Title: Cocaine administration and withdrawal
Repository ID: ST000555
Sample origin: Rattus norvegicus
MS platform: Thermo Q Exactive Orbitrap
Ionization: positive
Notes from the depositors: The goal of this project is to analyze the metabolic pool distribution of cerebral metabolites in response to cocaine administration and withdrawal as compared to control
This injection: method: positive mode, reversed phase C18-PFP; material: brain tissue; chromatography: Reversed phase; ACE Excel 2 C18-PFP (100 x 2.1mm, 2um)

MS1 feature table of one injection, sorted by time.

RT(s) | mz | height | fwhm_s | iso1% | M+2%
216 | 557.5 | 3.1e4 | 2 | - | -
216 | 343.2 | 1.1e5 | 2 | 37 | -
216 | 224.1 | 4.0e4 | 12 | - | -
216 | 346.2 | 3.3e4 | 2 | - | -
216 | 773.7 | 3.0e4 | 3 | - | -
216 | 94.3 | 3.0e4 | 13 | - | -
216 | 820.6 | 2.9e4 | 3 | - | -
216 | 975.0 | 2.8e4 | 4 | - | -
216 | 927.9 | 2.7e4 | 5 | 36 | -
217 | 306.2 | 1.3e5 | 2 | 20 | 11
217 | 206.3 | 3.7e4 | 6 | - | -
217 | 290.2 | 3.4e4 | 3 | - | -
217 | 372.2 | 3.4e4 | 3 | - | -
217 | 762.1 | 2.9e4 | 5 | - | -
217 | 688.6 | 4.6e4 | 2 | 41 | -
217 | 879.8 | 3.3e4 | 3 | - | -
217 | 832.2 | 3.2e4 | 3 | - | -
217 | 931.8 | 3.1e4 | 3 | - | -
218 | 370.9 | 1.0e5 | 3 | - | -
218 | 740.4 | 6.6e4 | 2 | 49 | 28
218 | 362.4 | 5.7e4 | 2 | - | -
218 | 691.0 | 3.7e4 | 3 | - | -
218 | 207.2 | 3.6e4 | 2 | - | -
218 | 823.8 | 3.6e4 | 3 | - | -
218 | 830.2 | 2.8e4 | 5 | 71 | -
218 | 812.9 | 7.9e4 | 3 | 50 | -
218 | 745.7 | 5.5e4 | 4 | - | -
218 | 972.9 | 4.6e4 | 3 | - | -
218 | 951.4 | 4.0e4 | 3 | 78 | -
218 | 844.0 | 3.5e4 | 4 | - | -
218 | 690.7 | 3.2e4 | 3 | - | -
218 | 318.2 | 3.0e4 | 4 | - | -
219 | 813.3 | 7.9e4 | 3 | - | -
219 | 891.7 | 7.3e4 | 3 | 87 | -
219 | 304.2 | 6.3e4 | 2 | 28 | -
219 | 861.2 | 4.1e4 | 3 | 46 | -
219 | 824.6 | 4.1e4 | 3 | - | -
219 | 268.0 | 3.6e4 | 4 | - | -
219 | 145.2 | 1.2e5 | 19 | - | -
219 | 97.9 | 7.9e4 | 82 | - | -
219 | 162.1 | 6.2e4 | 3 | - | -
219 | 377.2 | 5.4e4 | 2 | - | -
219 | 174.2 | 4.8e4 | 7 | - | -
219 | 421.3 | 3.5e4 | 2 | - | -
219 | 850.2 | 2.7e4 | 4 | - | -
220 | 518.4 | 3.1e4 | 5 | - | -
220 | 273.2 | 5.1e4 | 5 | - | -
220 | 251.1 | 3.4e4 | 8 | - | -
220 | 913.9 | 3.2e4 | 5 | - | -
220 | 704.4 | 3.2e4 | 6 | - | -
221 | 352.3 | 8.0e4 | 2 | 21 | -
221 | 235.1 | 4.1e4 | 2 | - | -
221 | 897.2 | 3.7e4 | 4 | 57 | -
221 | 938.4 | 3.4e4 | 6 | - | -
221 | 704.1 | 3.3e4 | 5 | - | -
221 | 738.0 | 3.0e4 | 2 | - | -
221 | 329.9 | 2.9e4 | 9 | - | -
221 | 705.0 | 2.8e4 | 5 | - | -
221 | 95.4 | 1.1e5 | 6 | - | -
221 | 392.9 | 9.4e4 | 2 | 39 | 24
221 | 834.9 | 3.9e4 | 2 | - | -
221 | 952.9 | 3.3e4 | 5 | 82 | -
221 | 913.5 | 3.0e4 | 5 | - | -
221 | 748.5 | 2.9e4 | 4 | 28 | -
221 | 403.8 | 7.6e4 | 2 | - | -
221 | 460.4 | 5.9e4 | 2 | - | -
221 | 784.4 | 4.8e4 | 1 | 44 | -
221 | 346.2 | 3.3e4 | 3 | - | -
221 | 158.2 | 3.0e4 | 7 | - | -
221 | 362.1 | 3.0e4 | 2 | - | -
221 | 935.9 | 2.7e4 | 4 | - | -
222 | 392.4 | 6.1e4 | 2 | - | -
222 | 345.3 | 4.9e4 | 2 | - | -
222 | 121.2 | 3.1e4 | 9 | - | -
222 | 141.2 | 3.0e4 | 6 | - | -
222 | 942.2 | 2.9e4 | 2 | - | -
222 | 194.1 | 4.1e4 | 13 | - | -
222 | 206.9 | 3.7e4 | 5 | - | -
222 | 279.2 | 3.2e4 | 6 | - | -
222 | 806.3 | 2.8e4 | 7 | - | -
223 | 184.1 | 5.2e4 | 5 | - | -
223 | 540.5 | 5.1e4 | 4 | - | -
223 | 820.3 | 5.0e4 | 3 | - | -
223 | 382.0 | 3.8e4 | 2 | - | -
224 | 103.2 | 4.6e4 | 76 | - | -
224 | 901.2 | 4.6e4 | 3 | - | -
224 | 176.1 | 3.9e4 | 5 | - | -
224 | 805.7 | 3.8e4 | 4 | - | -
224 | 786.8 | 3.4e4 | 3 | 80 | -
224 | 282.1 | 3.0e4 | 6 | - | -
224 | 329.3 | 2.8e4 | 4 | - | -
224 | 430.9 | 7.4e4 | 3 | - | -
224 | 416.9 | 4.8e4 | 2 | - | -
224 | 399.1 | 4.6e4 | 3 | - | -
224 | 480.9 | 3.2e4 | 3 | - | -
224 | 489.9 | 3.1e4 | 2 | - | -
224 | 189.1 | 3.0e4 | 4 | - | -
225 | 429.9 | 1.2e5 | 2 | - | -
225 | 166.3 | 1.2e5 | 3 | - | -
225 | 416.2 | 9.3e4 | 2 | - | -
225 | 394.5 | 9.1e4 | 1 | - | -
225 | 475.8 | 7.6e4 | 3 | - | -
225 | 407.1 | 7.1e4 | 2 | - | -
225 | 359.2 | 6.4e4 | 2 | - | -
225 | 406.2 | 6.4e4 | 2 | - | -
225 | 312.9 | 6.1e4 | 3 | - | -
225 | 363.2 | 5.9e4 | 2 | - | -
225 | 425.9 | 5.8e4 | 1 | 26 | -
225 | 408.1 | 5.5e4 | 2 | - | -
225 | 321.1 | 4.9e4 | 2 | - | -
225 | 432.0 | 4.1e4 | 2 | - | -
225 | 409.1 | 4.0e4 | 2 | - | -
225 | 190.1 | 3.9e4 | 4 | - | -
225 | 479.1 | 3.6e4 | 2 | - | -
225 | 290.0 | 3.5e4 | 4 | - | -
225 | 318.1 | 3.4e4 | 3 | - | -
225 | 373.1 | 3.3e4 | 2 | - | -
225 | 557.5 | 3.3e4 | 2 | - | -
225 | 467.0 | 3.2e4 | 2 | - | -
225 | 429.0 | 3.1e4 | 2 | - | -
225 | 386.1 | 3.0e4 | 3 | - | -
225 | 364.2 | 3.0e4 | 2 | - | -
225 | 558.5 | 3.0e4 | 2 | - | -
225 | 387.2 | 2.8e4 | 3 | - | -
225 | 411.1 | 2.7e4 | 2 | - | -
225 | 414.9 | 1.3e5 | 2 | - | -
225 | 954.6 | 5.5e4 | 2 | - | -
225 | 400.1 | 5.1e4 | 2 | - | -
225 | 401.2 | 5.0e4 | 2 | - | -
225 | 828.2 | 4.9e4 | 2 | 76 | -
225 | 475.2 | 3.8e4 | 2 | - | -
226 | 361.2 | 8.1e4 | 2 | - | -
226 | 312.5 | 8.0e4 | 5 | - | -
226 | 345.2 | 7.8e4 | 2 | - | -
226 | 360.2 | 6.2e4 | 3 | - | -
226 | 346.2 | 5.6e4 | 2 | 38 | -
226 | 933.8 | 4.6e4 | 2 | - | -
226 | 362.2 | 3.9e4 | 3 | - | -
226 | 733.3 | 3.2e4 | 2 | 61 | -
226 | 749.2 | 2.9e4 | 1 | - | -
226 | 378.1 | 1.2e5 | 2 | 36 | 17
226 | 377.1 | 9.8e4 | 2 | - | -
226 | 376.1 | 6.4e4 | 3 | - | -
226 | 276.1 | 5.1e4 | 2 | - | -
226 | 562.5 | 4.0e4 | 6 | - | -
226 | 874.6 | 5.8e4 | 4 | - | -
226 | 125.2 | 2.7e4 | 64 | - | -
227 | 185.2 | 1.2e5 | 4 | - | -
227 | 179.4 | 9.9e4 | 4 | - | -
227 | 206.9 | 3.6e4 | 9 | - | -
227 | 333.2 | 3.0e4 | 2 | - | -
227 | 584.5 | 6.5e4 | 3 | - | -
227 | 375.1 | 6.0e4 | 3 | - | -
227 | 438.2 | 5.3e4 | 3 | - | -
227 | 504.4 | 4.0e4 | 2 | - | -
227 | 250.1 | 3.3e4 | 3 | - | -
228 | 852.3 | 4.5e4 | 5 | - | -
228 | 881.7 | 4.0e4 | 6 | 82 | -
228 | 436.8 | 1.3e5 | 2 | - | -
228 | 873.9 | 7.2e4 | 4 | - | -
228 | 428.4 | 5.8e4 | 2 | 33 | -
228 | 893.2 | 4.6e4 | 4 | - | -
228 | 447.8 | 4.3e4 | 2 | - | -
229 | 897.5 | 1.1e5 | 2 | 83 | -
229 | 896.6 | 1.0e5 | 2 | - | -
229 | 889.2 | 9.6e4 | 3 | 44 | -
229 | 446.0 | 8.2e4 | 4 | - | -
229 | 313.2 | 7.0e4 | 2 | - | -
229 | 894.5 | 7.0e4 | 3 | 49 | -
229 | 900.8 | 6.6e4 | 2 | - | -
229 | 903.2 | 5.0e4 | 2 | 75 | -
229 | 218.1 | 4.8e4 | 5 | - | -
229 | 935.1 | 4.7e4 | 2 | - | -
229 | 914.6 | 4.7e4 | 3 | - | -
229 | 910.0 | 3.9e4 | 2 | 56 | -
229 | 891.4 | 3.9e4 | 3 | 67 | -
229 | 906.2 | 3.0e4 | 3 | - | -
229 | 314.2 | 3.0e4 | 5 | - | -
229 | 883.2 | 1.3e5 | 4 | - | -
229 | 848.5 | 8.3e4 | 2 | 80 | -
229 | 887.5 | 8.0e4 | 3 | 63 | -
229 | 889.8 | 7.8e4 | 3 | - | -
229 | 194.2 | 6.1e4 | 6 | - | -
229 | 436.4 | 6.0e4 | 2 | - | -
229 | 879.1 | 4.7e4 | 2 | 46 | -
229 | 914.1 | 4.4e4 | 3 | 24 | -
229 | 910.7 | 3.5e4 | 4 | - | -
229 | 909.4 | 3.3e4 | 2 | - | -
229 | 904.9 | 2.8e4 | 3 | - | -
229 | 94.4 | 2.8e4 | 3 | - | -
229 | 892.8 | 7.1e4 | 4 | - | -
229 | 871.6 | 4.2e4 | 4 | - | -
229 | 846.2 | 3.6e4 | 2 | - | -
229 | 903.5 | 3.5e4 | 5 | - | -
229 | 905.5 | 3.4e4 | 4 | 58 | -
230 | 930.6 | 3.3e4 | 5 | - | -
230 | 944.3 | 2.8e4 | 2 | - | -
230 | 193.2 | 6.3e4 | 3 | - | -
230 | 606.5 | 5.7e4 | 3 | 25 | -
230 | 230.1 | 4.8e4 | 4 | - | -
